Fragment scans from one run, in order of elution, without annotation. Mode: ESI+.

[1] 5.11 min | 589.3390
154.0865 58
168.1026 33
265.1962 39
315.1228 47
371.1509 42
399.1448 61
431.1656 45
431.1904 26
571.3009 100
572.3088 56

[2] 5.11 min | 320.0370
176.0328 16
204.0665 26
224.1283 13
232.0596 57
260.0564 90
264.0646 56
288.0524 100
289.0531 26
301.0237 46
302.0294 24

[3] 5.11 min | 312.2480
232.0961 61
243.0448 61
260.0554 100
270.1090 46
294.0760 43
294.2809 56
295.0579 75
295.0958 49
296.0980 64
297.0730 92

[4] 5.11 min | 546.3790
339.1045 19
351.0867 22
468.3275 30
486.3471 100
487.3591 22
500.3566 44
503.1589 19
528.2603 33
528.3577 65
529.2504 21

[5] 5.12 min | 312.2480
229.1213 42
257.1144 76
260.0594 60
269.0899 80
270.1105 40
282.0755 67
295.0534 44
297.0745 100
297.0982 36
298.1108 43

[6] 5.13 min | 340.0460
253.0475 39
270.0374 30
278.0803 26
286.0375 15
294.0769 45
298.0348 71
307.0483 31
322.0709 100
323.1282 87
324.1310 20

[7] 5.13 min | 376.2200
315.2305 18
332.2584 12
333.2422 100
334.2493 28
334.2790 5
337.1926 4
345.1000 5
358.1220 4
358.2349 5
362.2654 4

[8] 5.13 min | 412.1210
301.0230 51
302.0293 50
326.0645 100
327.0657 23
328.0803 15
369.0853 33
370.0881 25
376.1159 15
394.1296 38
395.1315 15

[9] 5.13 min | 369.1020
256.0242 14
281.0446 31
282.0479 7
283.0620 10
301.0224 100
302.0278 57
303.0297 9
333.1129 6
351.1222 85
352.1273 22

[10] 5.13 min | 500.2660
314.1118 27
315.1219 43
355.1521 15
357.1690 71
358.1658 14
387.1529 16
457.1058 16
482.1786 21
482.2621 14
500.2661 100

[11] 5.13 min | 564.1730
192.1032 34
253.0839 40
277.1156 48
330.2016 38
349.0762 42
388.2454 100
414.1312 48
432.1463 37
548.3770 40
549.2968 39

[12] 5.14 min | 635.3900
289.1401 17
357.2502 24
407.0786 26
460.2346 27
486.2135 50
487.1985 14
585.3160 16
617.3426 100
618.3442 51
619.3373 15

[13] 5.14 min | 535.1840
154.0820 6
310.1869 9
383.1080 6
471.1181 100
472.1235 29
473.1267 6
516.2610 9
517.2437 13
517.3130 6
535.1881 6

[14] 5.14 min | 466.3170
180.1023 38
218.1177 16
289.1379 24
323.1628 39
349.0670 100
350.1417 17
382.1627 16
448.2439 15
450.1887 15
450.3197 16

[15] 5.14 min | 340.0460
278.2469 45
280.2626 47
294.0747 60
295.0583 48
296.2603 86
298.0363 59
310.2773 44
322.0713 100
322.2770 45
323.1263 55

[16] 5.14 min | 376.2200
205.0963 45
275.1754 71
279.2098 37
316.0620 33
333.2434 100
334.1599 40
334.2772 37
340.1157 26
358.2096 28
358.2443 39

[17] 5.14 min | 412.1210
257.0204 28
306.2783 53
324.2919 34
326.0642 47
327.0786 33
348.2882 100
350.3005 28
366.2950 27
395.2950 41
396.1526 25

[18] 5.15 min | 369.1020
281.0432 32
301.0237 100
302.0307 93
310.2719 57
322.2746 35
324.2885 44
351.1218 100
351.1350 42
352.1175 37
354.1330 70

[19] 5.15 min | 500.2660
357.1683 41
398.0708 86
399.1514 60
415.0703 57
418.1609 52
426.0667 42
470.0558 100
484.2332 48
485.2286 45
485.3055 64

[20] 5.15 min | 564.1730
168.1005 33
388.2445 71
454.1910 37
528.1393 71
534.2151 58
535.2083 42
545.1452 83
546.1477 100
546.2727 39
547.3591 35

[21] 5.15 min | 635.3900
357.2518 100
358.2565 19
407.0770 34
411.0396 25
486.2030 31
602.2475 19
617.3415 41
618.3496 27
619.3000 34
620.2922 18

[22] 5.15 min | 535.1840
383.1056 17
443.1230 11
443.2139 10
451.2251 6
471.1205 100
472.1273 27
473.1310 7
475.1400 7
479.2194 8
533.2651 6

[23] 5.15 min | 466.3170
180.1018 64
306.1624 43
349.0668 100
381.1209 50
392.1178 52
423.1271 80
424.1340 58
450.1883 61
450.2107 50
450.2368 42

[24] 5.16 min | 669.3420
468.1487 17
488.1697 15
496.1400 25
514.1494 100
515.1503 32
536.2834 13
635.2012 23
636.2031 10
653.2123 48
654.2161 13

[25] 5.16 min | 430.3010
306.2788 33
308.2938 25
324.2871 39
334.2730 17
348.2873 15
352.2845 33
366.2973 12
370.2946 43
412.3048 100
413.3083 26

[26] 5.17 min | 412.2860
306.2791 53
307.2808 14
324.2886 33
348.2889 100
349.2926 29
350.3040 13
352.2838 13
366.2990 18
370.2930 11
394.2935 38

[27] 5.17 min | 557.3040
323.0924 16
340.1197 17
419.1497 22
443.2186 59
444.2300 13
454.1826 50
539.2755 100
540.2804 41
540.3538 16
541.2926 21

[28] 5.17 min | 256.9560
145.0668 51
146.0623 44
157.0618 50
187.1173 49
211.0510 78
215.0380 53
231.0542 81
231.1060 53
241.1201 100
243.0287 60

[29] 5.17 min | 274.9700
229.0134 7
257.0083 100
258.0108 13

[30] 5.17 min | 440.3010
327.0858 38
340.0809 38
368.2956 40
376.0841 56
396.1448 55
408.0955 45
408.1225 38
421.2693 31
423.2902 61
424.2806 100

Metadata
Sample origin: Lecanicillium psalliotae
Mass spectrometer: Xevo TQ MS
Sample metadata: strain: H35; medium: brown rice
Study: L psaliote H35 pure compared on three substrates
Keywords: Hyperparasite fungi
MassIVE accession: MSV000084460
